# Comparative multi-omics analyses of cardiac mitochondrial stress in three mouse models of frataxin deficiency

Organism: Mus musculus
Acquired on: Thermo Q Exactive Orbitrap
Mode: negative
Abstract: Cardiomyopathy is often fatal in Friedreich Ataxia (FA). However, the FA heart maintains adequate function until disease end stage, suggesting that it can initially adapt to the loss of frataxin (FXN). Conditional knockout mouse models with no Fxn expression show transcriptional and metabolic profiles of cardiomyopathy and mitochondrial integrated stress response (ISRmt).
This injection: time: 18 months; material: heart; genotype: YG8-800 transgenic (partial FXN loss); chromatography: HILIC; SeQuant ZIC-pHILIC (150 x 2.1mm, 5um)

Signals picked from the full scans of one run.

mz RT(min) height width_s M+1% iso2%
731.074 11.14 2.2e4 5 - -
77.016 11.16 2.7e5 10 - -
753.085 11.16 1.4e5 14 32 -
77.015 11.16 1.2e5 10 - -
341.109 11.16 6.9e4 21 - -
257.176 11.16 6.2e4 61 - -
96.967 11.16 3.8e4 12 - -
180.030 11.16 3.6e4 24 - -
119.039 11.16 3.6e4 16 - -
231.051 11.16 2.3e4 16 - -
86.516 11.18 2.0e5 11 - -
179.997 11.18 9.8e4 23 - -
688.172 11.18 8.7e4 17 - -
443.039 11.18 5.6e4 12 - -
502.038 11.18 5.6e4 10 - -
77.128 11.18 4.9e4 12 - -
486.043 11.18 4.0e4 7 - -
143.021 11.18 3.0e4 12 - -
294.029 11.18 2.1e4 6 - -
876.185 11.20 2.1e5 10 34 -
299.038 11.20 7.8e4 14 - -
418.560 11.20 6.9e4 12 33 -
980.185 11.20 6.2e4 8 37 -
141.019 11.20 6.1e4 10 - -
542.114 11.20 6.0e4 13 - -
332.045 11.20 5.0e4 16 - -
228.064 11.20 4.7e4 8 - -
446.982 11.20 4.2e4 13 - -
401.130 11.20 4.1e4 19 - -
263.035 11.20 4.1e4 17 - -
249.055 11.20 3.2e4 7 - -
409.051 11.20 2.6e4 10 - -
508.072 11.20 2.4e4 11 - -
146.046 11.22 2.0e5 4 - -
78.958 11.22 1.7e5 8 - -
154.051 11.22 5.4e4 33 - -
898.166 11.22 5.2e4 8 - -
368.038 11.22 5.1e4 16 - -
109.000 11.22 3.0e4 25 - -
178.014 11.22 2.8e4 18 - -
427.053 11.22 2.3e4 8 - -
111.045 11.22 2.3e4 24 - -
97.029 11.22 2.1e4 10 - -
218.035 11.24 8.2e4 11 - -
345.879 11.24 4.3e4 7 - -
125.900 11.24 3.3e4 16 - -
220.032 11.24 3.2e4 10 - -
712.188 11.24 2.9e4 5 - -
425.147 11.24 2.9e4 7 - -
177.048 11.24 2.7e4 13 - -
149.989 11.24 2.5e4 11 - -
307.067 11.26 1.5e5 8 - -
671.157 11.26 1.0e5 8 29 -
420.549 11.26 7.0e4 13 - -
611.125 11.26 5.3e4 6 - -
122.985 11.26 3.6e4 11 - -
418.093 11.26 2.5e4 10 - -
241.217 11.26 2.5e4 29 - -
285.022 11.28 1.2e5 10 - -
361.066 11.28 7.4e4 21 - -
297.076 11.28 5.9e4 12 - -
72.574 11.28 5.8e4 10 - -
836.206 11.28 5.3e4 9 - -
362.050 11.28 3.0e4 17 - -
510.062 11.28 2.7e4 5 - -
205.072 11.28 2.7e4 21 - -
149.061 11.28 2.5e4 12 - -
72.573 11.28 2.2e4 11 - -
253.217 11.28 2.0e4 14 - -
243.098 11.30 9.8e4 11 - -
403.060 11.30 5.6e4 12 - -
205.035 11.30 2.5e4 12 - -
89.007 11.30 2.5e4 33 - -
193.024 11.30 2.5e4 18 - -
462.059 11.30 2.4e4 8 - -
154.027 11.30 2.3e4 5 - -
129.056 11.32 2.0e5 411 - -
191.056 11.32 1.2e5 456 - -
423.030 11.32 9.7e4 19 - -
548.096 11.32 4.9e4 10 - -
134.895 11.32 4.7e4 11 - -
215.023 11.32 3.5e4 9 - -
164.072 11.32 3.1e4 32 - -
174.041 11.32 3.0e4 16 - -
208.000 11.32 1.9e4 7 - -
498.103 11.34 1.2e5 11 - -
268.086 11.34 1.0e5 10 - -
123.902 11.34 9.2e4 33 - -
241.012 11.34 9.0e4 11 - -
489.143 11.34 8.8e4 11 - -
278.034 11.34 8.3e4 12 - -
130.062 11.34 5.5e4 5 - -
143.046 11.34 4.0e4 15 - -
155.035 11.34 3.6e4 52 - -
960.223 11.34 3.6e4 6 - -
150.056 11.34 3.6e4 27 - -
144.045 11.34 2.6e4 27 - -
182.009 11.34 2.5e4 25 - -
175.061 11.34 2.3e4 8 - -
226.996 11.34 2.2e4 6 - -
